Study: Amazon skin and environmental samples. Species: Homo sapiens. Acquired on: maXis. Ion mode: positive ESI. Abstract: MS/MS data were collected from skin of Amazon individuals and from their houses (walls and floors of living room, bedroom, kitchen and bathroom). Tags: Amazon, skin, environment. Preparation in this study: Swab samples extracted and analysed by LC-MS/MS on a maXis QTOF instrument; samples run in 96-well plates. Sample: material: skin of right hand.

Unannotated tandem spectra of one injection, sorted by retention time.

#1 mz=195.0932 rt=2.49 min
strong (>30%): 91.0594 99.0491 100.9916 128.9904 138.0620 146.0405 167.1345 180.0428 195.0905
medium (5-30%): 97.9954 136.0663 151.0389 152.9733 153.0933 160.0583 170.0618 177.0544 178.9694

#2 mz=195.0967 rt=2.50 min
strong (>30%): 107.0763 126.0741 138.0649 140.9609 153.9703 160.1136 163.0399 166.1670 177.0808 177.1682 180.0776 189.0464
medium (5-30%): 113.0935 135.1172 141.9659 149.9707 152.9605 170.9730

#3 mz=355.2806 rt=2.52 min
strong (>30%): 100.0409 132.1000 181.0634 193.0859 204.0753 216.0491 226.0419 241.1103 247.1175 251.0867 289.1615 295.1967 296.8590 301.0630 306.0855 329.0281 340.1958 355.2822

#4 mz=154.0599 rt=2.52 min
strong (>30%): 88.0214 100.9297 107.0886 111.0688 113.9619 114.0320 129.9813 133.0683 137.0909

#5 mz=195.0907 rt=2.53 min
strong (>30%): 195.0896
medium (5-30%): 105.0656 108.9606 109.9600 126.9506 132.0406 134.0656 138.0668 138.1661 139.0649 149.0542 151.0462 152.9801 170.0618 170.9834 177.1073 180.0775 186.0271

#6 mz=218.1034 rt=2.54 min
strong (>30%): 111.0478 158.0833
medium (5-30%): 123.0852 141.0922 159.0801 172.1004 173.0811 173.1034 178.0637 178.9508 181.0499 188.9234 194.9440 195.0606 196.9421 197.0174 199.0289 200.1298

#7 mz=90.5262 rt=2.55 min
strong (>30%): 79.0185 86.0259 88.0225

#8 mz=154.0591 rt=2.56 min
strong (>30%): 93.0680 95.0462 107.0845 109.0478 112.0436 112.0809 113.0575 119.0820 122.0463 123.0366 137.0653 140.0372 141.0506 142.9933
medium (5-30%): 109.0644 144.0461

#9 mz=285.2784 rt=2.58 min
strong (>30%): 95.0869 97.1020 101.0995 114.0978 125.1315 132.1022 191.1074 204.9793 215.0828 225.1131 249.1497 255.1699 267.1658 285.2826
medium (5-30%): 121.0988 187.1622 199.1382 214.2178

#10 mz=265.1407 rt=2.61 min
strong (>30%): 83.0900 95.0481 97.1019 106.0541 127.0312 148.0509 153.0883 161.0103 161.1314 174.9049 176.0557 176.9670 177.0966 192.9836 205.0846 207.0995 207.1453 220.1357

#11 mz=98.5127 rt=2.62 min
strong (>30%): 79.0185 89.5077 98.5131

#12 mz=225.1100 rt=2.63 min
strong (>30%): 181.0502 181.0844 225.1123
medium (5-30%): 109.0664 120.0515 133.0326 137.0676 141.9632 150.0655 150.9704 152.0839 165.0962 182.9837 198.0888 203.0852 207.1053 209.1439 217.0964

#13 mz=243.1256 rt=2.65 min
strong (>30%): 181.0852 197.1340 207.1023 225.1136
medium (5-30%): 117.9802 121.0424 171.1263 173.1294 177.0754 181.0445 183.1720 190.1303 193.1383 194.9661 199.1831 202.1089 225.1579 226.1165

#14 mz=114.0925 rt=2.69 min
strong (>30%): 114.0915
medium (5-30%): 90.9475 96.0820

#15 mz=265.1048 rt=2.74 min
strong (>30%): 86.0996 139.0436 141.0859 145.1048 149.0928 154.0934 166.0002 173.0953 195.1409 200.9263 209.1242 217.1636 223.8143 237.1258 244.0632 246.1586 255.0713 265.1054

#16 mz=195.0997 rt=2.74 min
strong (>30%): 95.0868 113.0257 125.9646 195.1000
medium (5-30%): 112.9919 127.1499 133.0934 152.0372 155.1069 159.1113 160.0329 163.0448 165.0513 170.9832 172.0455 174.0540 179.0224 179.0756

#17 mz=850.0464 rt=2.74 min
strong (>30%): 807.9988 850.0420
medium (5-30%): 108.0906 111.0791 139.0413 149.0953 156.0865 246.1555 267.1364 288.9921 289.1746 319.9327 364.8535 450.2085 675.9805 809.0023 810.0154 835.5067

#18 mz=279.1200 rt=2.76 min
strong (>30%): 279.1201
medium (5-30%): 84.0452 86.0996 87.0467 95.0480 120.0906 121.0817 145.0713 149.0212 150.0240 165.0334 171.1392 189.1117 205.0930 221.0805 232.1226 260.1639 263.1399

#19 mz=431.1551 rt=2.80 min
strong (>30%): 133.0842 165.0896 177.1165 182.0865 189.0934 232.0722 233.0831 254.0989 263.1192 265.1192 267.1242 297.1225 308.1216 317.2032 371.2075 394.1622 415.2559 417.2775

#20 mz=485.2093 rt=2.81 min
strong (>30%): 172.0975 254.1007
medium (5-30%): 173.0992 225.1638 255.1016 269.1363 309.0558 363.1961 483.2644
weak (<5%): 163.0601 177.1124 194.0750 207.1024 252.1254 281.1380 441.4732 462.4948 463.1578

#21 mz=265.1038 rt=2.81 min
strong (>30%): 81.0746 119.1014 123.1182 149.1318 203.1163 217.0700 265.1012
medium (5-30%): 109.1038 155.1119 191.1156 197.1177 207.0509 207.0922 213.0409 219.0516 234.0988 257.1458 258.1478

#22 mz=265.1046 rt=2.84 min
strong (>30%): 95.0869 139.0742 164.0873 181.0659 182.0919 192.0925 206.1464 216.0606 221.0215 221.1486 223.0299 226.0417 234.0927 234.1748 244.0578 249.1089 249.1434 265.1024

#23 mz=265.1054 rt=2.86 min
strong (>30%): 85.0294 104.1100 137.1304 207.1011 265.1029
medium (5-30%): 85.1064 99.1164 127.0713 129.0626 141.0529 170.0435 176.0795 179.0651 190.0563 207.0670 210.0194 217.0583 224.0376

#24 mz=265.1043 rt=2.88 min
strong (>30%): 150.1239 169.1011 205.0845 234.0652 247.1359 265.1039
medium (5-30%): 85.0972 95.0877 107.0679 109.0643 151.0705 180.0747 186.1110 211.0838 241.0584 249.1498 256.1106 263.0966

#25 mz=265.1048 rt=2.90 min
strong (>30%): 254.0688 265.1078
medium (5-30%): 107.0843 115.0872 121.0904 131.0462 143.0716 151.1144 158.1197 183.1072 189.1363 191.0731 207.1566 221.1218 227.0559 242.0709 255.0617 258.1699

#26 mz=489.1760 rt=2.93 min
strong (>30%): 247.0592 265.1058
medium (5-30%): 191.1044 192.0730 211.1009 246.1273 249.1400 251.1259 262.0720 263.0384 267.0193 267.1535 284.0653 284.1156 291.1759 314.0453 319.2030 321.1774

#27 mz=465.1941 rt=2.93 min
strong (>30%): 172.0942 223.0932 239.0872 465.1932
medium (5-30%): 129.1031 223.1277 225.1083 240.1082 258.0357 259.1642 262.0816 265.0995 267.1589 299.1407 304.0120 333.6813 448.1948 462.4858

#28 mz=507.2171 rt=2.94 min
strong (>30%): 265.1052
medium (5-30%): 221.1188 247.1514 255.8146 264.0906 265.1440 266.1079 267.1583 268.1119 268.1619 281.1077 362.0751 400.2119 436.4578 452.2014 470.2178 504.2514 505.3291

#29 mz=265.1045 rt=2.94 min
strong (>30%): 265.1037
medium (5-30%): 148.0508 161.0934 173.0586 175.0704 175.1493 177.0594 197.1371 203.1403 205.0331 207.0737 207.1541 219.1026 221.0922 244.0545 246.0774 252.0511 253.0368

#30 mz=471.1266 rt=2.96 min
strong (>30%): 247.0567
medium (5-30%): 103.0416 133.0864 165.0487 172.0967 186.0919 221.1270 247.0962 248.0553 254.0995 260.1135 263.1029 266.1072 267.0388 295.0527 298.2474 375.1052 408.7322

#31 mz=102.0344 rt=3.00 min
strong (>30%): 79.0184 82.9940 88.0234
medium (5-30%): 84.9608

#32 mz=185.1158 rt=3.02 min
strong (>30%): 185.1150
medium (5-30%): 97.9874 101.0594 109.0352 121.1036 125.9846 144.9588 145.1024 153.0531 154.0564 156.0591 163.1153 165.0232 167.1111 170.0543 174.9468 175.0468 183.0750

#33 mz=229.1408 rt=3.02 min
strong (>30%): 229.1386
medium (5-30%): 133.1025 136.0847 165.0870 165.1304 169.1114 174.1378 179.0304 181.1433 186.1462 186.9798 193.1133 193.1657 196.0834 200.0930 206.1192 206.9935 211.1068

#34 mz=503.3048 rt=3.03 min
strong (>30%): 133.0849 205.1271 307.1164 342.2371 372.2039 377.0662 404.4470 436.2711 503.2999
medium (5-30%): 103.0376 107.0329 193.1298 223.1426 227.0589 235.1278 239.0891 266.1624 277.1035

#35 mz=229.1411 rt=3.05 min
strong (>30%): 229.1413
medium (5-30%): 99.0411 100.0546 105.0736 115.0957 126.1006 132.0975 137.0372 143.9767 161.0278 163.9370 167.0708 170.1263 184.0338 189.1281 193.1298 208.0933 213.1104

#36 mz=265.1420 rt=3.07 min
strong (>30%): 133.0704 148.0799 265.1414
medium (5-30%): 109.1058 125.0936 141.0906 199.0202 201.1659 205.0901 207.0555 209.0983 210.1172 225.0682 240.0738 241.1099 246.0682 247.1296 248.1213

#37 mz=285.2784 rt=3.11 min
strong (>30%): 285.2804
medium (5-30%): 81.0710 95.0874 125.0912 132.1113 151.0339 165.0054 166.0643 169.0882 190.0891 198.0679 207.1767 225.1190 226.0783 227.0830 228.1147 261.0466 266.1982

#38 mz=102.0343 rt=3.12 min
strong (>30%): 79.0212 88.0211 100.0328

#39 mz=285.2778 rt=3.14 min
strong (>30%): 84.0532 85.1045 133.1025 135.1239 148.9884 161.0455 164.1076 167.1394 181.0523 186.1109 225.0860 241.1037 243.0400 247.2421 257.0818 265.0899 269.0797 269.1449

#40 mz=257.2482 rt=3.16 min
strong (>30%): 103.0718 105.0349 121.0663 179.1154 197.1186 199.0859 206.0164 213.0232 245.0680 257.2508
medium (5-30%): 111.1167 149.0799 159.1388 167.0725 168.0865 181.0898 193.1215 241.1541

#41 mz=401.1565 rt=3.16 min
strong (>30%): 185.1186 249.1097 399.3116 401.1523
medium (5-30%): 141.0905 145.0664 163.1137 183.1099 204.0747 207.1034 221.0597 249.0866 267.1200 273.2174 290.0473 327.2017 363.2336 399.1442

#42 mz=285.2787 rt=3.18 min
strong (>30%): 162.0714 262.1010 285.2815
medium (5-30%): 145.1239 175.0783 176.0834 178.1722 185.0330 185.1224 187.1130 207.0650 207.1365 220.0706 243.2291 248.1933 250.1452 261.0388 263.0739

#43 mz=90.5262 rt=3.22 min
strong (>30%): 79.0183 88.0232 90.5271

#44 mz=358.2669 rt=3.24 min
strong (>30%): 86.0683 136.1172 137.0593 149.0589 180.1468 183.1020 200.1876 205.1358 228.1702 230.1551 247.0798 247.1798 314.0845 321.1207 330.0817 340.1240 349.2088 356.6823

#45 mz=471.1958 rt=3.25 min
strong (>30%): 247.0940
medium (5-30%): 151.1487 192.1062 211.0808 239.0861 245.0661 245.1320 247.0547 248.0986 269.1059 282.0887 287.1632 294.0531 311.2615 335.2340 365.2865 426.0708 469.2522

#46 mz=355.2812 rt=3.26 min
strong (>30%): 355.2771
medium (5-30%): 101.0555 116.0811 124.0906 125.0625 172.1237 235.0761 254.0975 258.9308 276.0774 280.1554 305.1711 314.0385 314.7294 315.0646 319.1180 324.0986 353.2112

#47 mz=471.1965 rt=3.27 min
strong (>30%): 247.0940
medium (5-30%): 168.0711 192.1227 223.1367 232.1347 245.0463 248.0968 249.1150 291.1523 311.2509 313.1724 317.1570 318.1704 342.1010 353.0121 376.1495 409.1907 469.2486

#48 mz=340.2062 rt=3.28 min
strong (>30%): 89.0608 103.0517 106.9568 123.1203 124.0795 145.0330 169.0545 177.1124 181.0925 199.1240 227.1788 228.1056 243.1578 250.0918 259.0716 298.0415 308.1127 311.1319

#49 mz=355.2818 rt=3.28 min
strong (>30%): 133.1071 135.0823 137.1000 176.0808 185.1164 203.1190 321.1177 325.6645 338.2108 353.1518 355.2827
medium (5-30%): 125.0603 144.0984 189.0953 197.0953 205.0901 282.0853 289.1002

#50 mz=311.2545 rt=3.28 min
strong (>30%): 99.0470 123.1181 192.0759 195.0242 195.1298 202.1116 210.9999 215.0739 245.0624 247.0890 253.0021 257.2604 259.0908 262.0496 267.1559 293.1860 309.1640 311.2552

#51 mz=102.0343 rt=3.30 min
strong (>30%): 79.0198 88.0236 97.0294
medium (5-30%): 88.0978

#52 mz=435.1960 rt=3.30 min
strong (>30%): 211.0949 212.0988
medium (5-30%): 147.1137 155.0722 161.0657 165.0231 167.0751 186.0323 189.0898 195.0714 234.1168 241.1469 250.1452 324.1128 353.0867 371.1957 433.2160 433.2578

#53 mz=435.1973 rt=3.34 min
strong (>30%): 211.0927 212.0979
medium (5-30%): 149.0977 167.0661 172.1289 181.0513 181.0835 187.0750 189.0461 205.0816 209.0788 247.0960 247.1389 249.1096 338.1339 390.2367 415.1074 431.2487

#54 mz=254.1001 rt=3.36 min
strong (>30%): 172.0990 176.0820 254.0998
medium (5-30%): 113.9618 127.1566 141.0858 149.1365 155.0796 171.1157 175.1546 189.0926 208.0876 209.1471 211.0779 213.0814 213.1104 221.0804 235.0668

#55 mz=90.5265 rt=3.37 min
strong (>30%): 79.0179 88.0269 88.5219
medium (5-30%): 79.1298

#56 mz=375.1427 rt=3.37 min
strong (>30%): 179.0702
medium (5-30%): 119.0449 139.1092 147.0438 161.0644 163.0932 164.0796 175.0730 180.0708 182.0971 224.0969 235.1156 258.0933 306.2172 309.1080 333.1078 346.1281 357.1293

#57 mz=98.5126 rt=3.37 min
strong (>30%): 79.0184 87.0059

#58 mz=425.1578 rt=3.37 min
strong (>30%): 125.0625 183.0662 199.1230 211.0981 263.1204 425.1561
medium (5-30%): 89.0595 131.0758 139.0881 145.0521 153.0562 176.0450 202.1455 232.0712 244.0701 305.1536 311.1790 405.1109

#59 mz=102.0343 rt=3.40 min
strong (>30%): 79.0183 88.0243
medium (5-30%): 81.0137 82.0224 91.0243 95.0325 97.0274

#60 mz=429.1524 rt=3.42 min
strong (>30%): 207.1024 234.0872 427.1363 429.1493
medium (5-30%): 119.0515 170.1212 176.0820 177.0568 177.0970 199.0651 203.0663 205.1302 241.0482 241.8885 254.0943 254.1147 373.1941 427.1737
